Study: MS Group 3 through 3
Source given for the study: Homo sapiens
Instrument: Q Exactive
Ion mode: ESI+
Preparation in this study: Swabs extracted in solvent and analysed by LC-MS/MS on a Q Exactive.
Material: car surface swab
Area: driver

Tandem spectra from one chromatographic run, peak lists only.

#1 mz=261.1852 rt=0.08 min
- >60%: 261.1845
- 25-60%: 149.0232
- 5-25%: 244.0949
- <5%: 183.2132,185.0980

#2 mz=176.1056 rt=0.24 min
- >60%: 135.0793,176.1059
- 25-60%: 82.0530,88.0220,108.0695,134.0716
- 5-25%: 83.0615,93.0457,94.0536,95.0618,120.0569,131.0866,149.0604,149.0962
- <5%: 82.0494,86.0247,108.9185,122.9577

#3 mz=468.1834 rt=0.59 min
- >60%: 120.0810,166.0884
- 5-25%: 84.0457,110.0717,121.0846,136.0773,166.0698,167.0901,183.0938
- <5%: 86.0978,149.0607,166.0567,217.1080,405.2456

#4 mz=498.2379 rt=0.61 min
- >60%: 166.0675,183.0941
- 25-60%: 120.0622
- 5-25%: 120.0808,165.0836,167.0712,184.0976,259.1147
- <5%: 86.0968,110.0715,116.0707,121.0656,136.0756,303.1411

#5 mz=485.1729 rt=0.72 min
- >60%: 183.0940,303.0862
- 25-60%: 151.0390,166.0674
- 5-25%: 120.0622,123.0443,139.0389,140.0682,147.0441,165.0548,181.0497,184.0976,184.1695,304.0895
- <5%: 152.0424,163.0390,165.0834,167.0712,193.0497,217.0856,285.0757,305.0922

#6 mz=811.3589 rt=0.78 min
- >60%: 110.0716
- 25-60%: 811.3578
- 5-25%: 183.1128,239.1135,267.1086,413.1778,508.2510,536.2452,665.2881
- <5%: 83.0609,93.0453,111.0750,143.0814,153.0659,161.0915,167.0932,171.0765,193.1091,211.1220,221.1039,249.0982,258.1080,377.1583,381.1763,490.2400,509.2539,518.2375,537.2473,666.2902

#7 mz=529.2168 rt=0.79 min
- >60%: 140.0682,166.0674,183.0940
- 5-25%: 120.0622,165.0836,167.0714,303.1416
- <5%: 184.0995,497.2366

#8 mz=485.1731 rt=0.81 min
- >60%: 166.0675,183.0940,303.0861
- 25-60%: 151.0390
- 5-25%: 120.0622,123.0442,139.0390,140.0682,165.0834,167.0709,184.0975,304.0894
- <5%: 147.0439,152.0423,163.0390,165.0547,181.0495,184.1694,193.0495,285.0755

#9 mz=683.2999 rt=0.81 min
- >60%: 110.0716
- 25-60%: 285.1190,683.2995
- 5-25%: 111.0764,156.0768,183.1126,239.1141,267.1098,508.2528,536.2458
- <5%: 83.0612,138.0677,143.0830,153.0667,161.0942,167.0939,171.0786,195.0886,221.1043,249.1022

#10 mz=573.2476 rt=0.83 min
- >60%: 166.0675,183.0940
- 25-60%: 120.0622
- 5-25%: 165.0835,167.0711,184.0976
- <5%: 110.0724,183.0715

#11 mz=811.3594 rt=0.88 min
- >60%: 110.0717
- 25-60%: 811.3547
- 5-25%: 267.1134,413.1827,508.2591,536.2567,665.2975
- <5%: 87.0717,139.0403,161.0938,180.1953,211.1221,239.1170,241.0842,249.0997,620.1810

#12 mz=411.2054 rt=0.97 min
- >60%: 166.0675,183.0975
- 25-60%: 120.0622
- 5-25%: 165.0833,167.0711,184.1009
- <5%: 110.0716

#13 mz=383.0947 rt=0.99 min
- >60%: 383.0947
- 5-25%: 120.0622,166.0674,185.0421,221.0419
- <5%: 84.0457,86.0977,95.0868,102.0726,110.0728,120.0821,122.0790,127.0405,129.1031,134.0791,136.0775,140.1081,145.0510,156.0776,158.1173,167.0722,183.0976,184.0750,186.0471,195.0959,200.1292,207.1168,218.1385,222.0468,223.0422,251.1027,252.0738,270.1086,365.1932

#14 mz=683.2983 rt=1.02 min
- >60%: 110.0716
- 25-60%: 285.1190,683.3001
- 5-25%: 138.0677,183.1153,239.1168,267.1125,508.2610,536.2570
- <5%: 83.0616,111.0761,143.0830,153.0677,156.0783,171.0782,221.1051,249.1011,273.0867,286.1267,554.2626

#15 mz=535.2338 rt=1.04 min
- >60%: 297.0920
- 5-25%: 188.0707,205.0970,261.1308,298.0953
- <5%: 146.0599,189.0739

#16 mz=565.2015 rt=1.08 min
- >60%: 188.0706
- 25-60%: 205.0972
- 5-25%: 146.0601,189.0740
- <5%: 118.0654,144.0809,159.0939,206.1007

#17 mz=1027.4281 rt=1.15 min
- >60%: 110.0716
- 5-25%: 111.0759,239.1172,508.2590,536.2461,665.3016,1027.4270
- <5%: 83.0614,84.0459,117.0538,171.0780,183.1152,193.1107,221.1063,267.1117,280.1302,290.1295,386.9327,666.3007,987.7143

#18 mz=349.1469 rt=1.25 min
- >60%: 349.1467
- 5-25%: 275.1099
- <5%: 86.0976,120.0635,136.0774,166.0695,217.1046,276.1133

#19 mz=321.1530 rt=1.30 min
- >60%: 303.1412,321.1527
- 5-25%: 120.0635,166.0676,280.1756,303.1079,304.1446
- <5%: 87.0453,89.0610,110.0727,122.0791,138.1294,206.0943,277.0998,305.1506

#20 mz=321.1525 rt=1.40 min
- >60%: 303.1412,321.1523
- 5-25%: 120.0621,166.0676,304.1446
- <5%: 86.0978,102.0727,110.0727,120.0821,138.1293,139.0404,280.1770,303.0936,303.1079,303.1872

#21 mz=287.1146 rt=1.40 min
- >60%: 287.1138
- 5-25%: 87.0446,105.0339,120.0621,166.0674
- <5%: 86.0978,95.0504,99.0452,104.1085,106.0385,109.0661,116.0721,120.0546,123.0456,127.0881,131.0715,135.0457,139.0401,151.0405,155.0832,167.0726,175.1198,182.1561,189.0678,219.1241,222.0473,224.0874,226.1005,228.0675,233.0838,241.0767,242.0962,244.1113,257.0664,259.0888,271.1816

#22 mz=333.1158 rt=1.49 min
- >60%: 333.1153
- 25-60%: 231.0837
- 5-25%: 86.0970,289.0896,317.1206
- <5%: 84.0452,84.0820,102.0558,110.0718,116.0720,120.0620,120.0818,123.0454,129.1033,132.1025,136.0774,149.0619,151.0407,153.0926,166.0676,173.1306,187.0601,232.0872,245.0668,275.1148,290.0944

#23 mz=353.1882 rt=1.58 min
- >60%: 120.0621,166.0674
- 25-60%: 353.1880
- 5-25%: 115.1120,121.0656,142.1227,164.0517,167.0709,178.0672,188.1280,239.0835
- <5%: 99.0808,122.0777,189.1315,290.1555

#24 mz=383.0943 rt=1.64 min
- >60%: 383.0941
- 5-25%: 110.0716,120.0621,138.0550,166.0675,183.0965
- <5%: 84.0454,86.0979,99.0451,102.0560,102.0726,105.0346,107.0864,120.0823,122.0788,123.1181,126.0560,127.0404,136.0769,139.0407,140.0688,145.0506,156.0780,171.0787,171.1029,181.0525,183.1149,187.1358,196.0996,202.0555,219.0827,231.0796,252.1376,280.1698,301.1509,338.2138

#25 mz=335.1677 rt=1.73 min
- >60%: 303.1412
- 25-60%: 335.1674
- 5-25%: 304.1446
- <5%: 305.1463

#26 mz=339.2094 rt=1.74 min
- >60%: 139.1118,166.0674,183.0940
- 25-60%: 120.0621
- 5-25%: 140.1150,156.1386,158.1540,164.0517,165.0832,167.0710,184.0976
- <5%: 81.0704,83.0497,118.0465,121.0655,139.0390,321.1325,321.1981

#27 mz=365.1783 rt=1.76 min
- >60%: 347.1675,365.1782
- 5-25%: 86.0956,120.0795,348.1709
- <5%: 166.0658,185.0807,233.1648,324.2013,349.1727

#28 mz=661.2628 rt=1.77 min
- >60%: 166.0675,183.0941
- 25-60%: 120.0622
- 5-25%: 165.0834,167.0710,184.0975
- <5%: 137.0601,139.0391

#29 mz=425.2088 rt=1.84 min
- >60%: 120.0621,166.0674
- 25-60%: 239.0834
- 5-25%: 86.0970,121.0655,122.0780,139.0518,164.0517,167.0707,178.0674,183.0942,185.0813,187.1328,196.1329,213.1232,214.1436,260.1492,263.0958,293.1065
- <5%: 84.0457,84.0819,100.1133,102.0727,121.0400,123.0457,123.1185,125.0975,134.0793,137.0617,153.0561,165.0567,197.1378,215.1496,242.1426,248.0697,261.1564

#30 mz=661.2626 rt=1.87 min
- >60%: 166.0674,183.0939
- 25-60%: 120.0621
- 5-25%: 165.0832,167.0709,184.0975

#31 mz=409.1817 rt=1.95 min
- >60%: 409.1822
- 5-25%: 278.1610,391.1938
- <5%: 86.0970,120.0621,136.0623,143.1066,166.0675,183.0940,201.1232,260.1509,279.1643,368.2278,392.1972

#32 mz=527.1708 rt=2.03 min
- >60%: 527.1734
- 5-25%: 220.0705,329.0841,383.1309,393.2084,465.1745,467.1526
- <5%: 84.0457,84.0820,86.0969,110.0715,120.0623,140.0699,151.0400,156.0783,159.0776,166.0677,181.0516,183.0964,184.0755,185.0419,189.0547,193.0513,207.0681,207.1405,211.0750,221.0778,267.0882,311.1336,330.0945,366.1747,384.1374,425.1501,466.1765,468.1601,509.1674

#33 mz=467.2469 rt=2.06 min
- >60%: 467.2465
- <5%: 86.0969,107.0505,110.0726,120.0621,123.0455,136.0770,155.0722,163.0751,166.0675,167.0701,168.0739,181.0519,183.0938,185.0445,195.1016,196.1077,209.0807,213.1120,214.1151,232.0706,259.0790,287.1487,288.1569,426.2414,438.1569,439.1551,449.1991

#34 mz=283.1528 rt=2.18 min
- >60%: 283.1517
- 25-60%: 247.1327,265.1427
- 5-25%: 89.0603,93.0704,95.0496,97.0652,99.0445,99.0809,105.0702,109.0651,111.0444,119.0858,123.0806,135.0805,137.0961,145.1012,147.0805,153.0909,159.0804,159.1167,161.0961,175.0754,183.1015,187.1117,189.0910,193.0859,199.1117,201.1275,205.1221,207.1017,211.1117,217.1224,229.1221,248.1360,266.1462

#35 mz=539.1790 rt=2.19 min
- >60%: 181.0495
- 25-60%: 166.0674,237.1045,249.1045
- 5-25%: 84.0450,120.0622,122.0781,151.0390,156.0113,167.0706,182.0528,250.1085,271.0310,387.1363,479.2483
- <5%: 81.0347,85.0297,86.0969,89.0611,102.0718,109.0298,123.0457,140.0484,155.0723,175.0373,181.0274,183.0939,188.0886,199.0599,238.1108,303.0919,313.1129,325.0913,388.1397

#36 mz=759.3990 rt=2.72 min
- >60%: 759.3979
- 5-25%: 701.3923,702.3957
- <5%: 81.0349,86.0977,89.0611,137.0614,167.0704,173.0593,181.0493,205.0859,217.0884,265.1069,657.3794,703.3973

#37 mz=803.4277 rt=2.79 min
- >60%: 803.4242
- 5-25%: 745.4183,746.4215
- <5%: 81.0345,84.0454,86.0975,89.0608,95.0500,95.0868,107.0503,110.0720,120.0629,151.0408,167.0717,181.0521

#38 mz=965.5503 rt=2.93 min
- >60%: 965.5496
- <5%: 181.0520

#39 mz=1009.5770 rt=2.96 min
- >60%: 1009.5759

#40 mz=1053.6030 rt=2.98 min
- >60%: 1053.6021
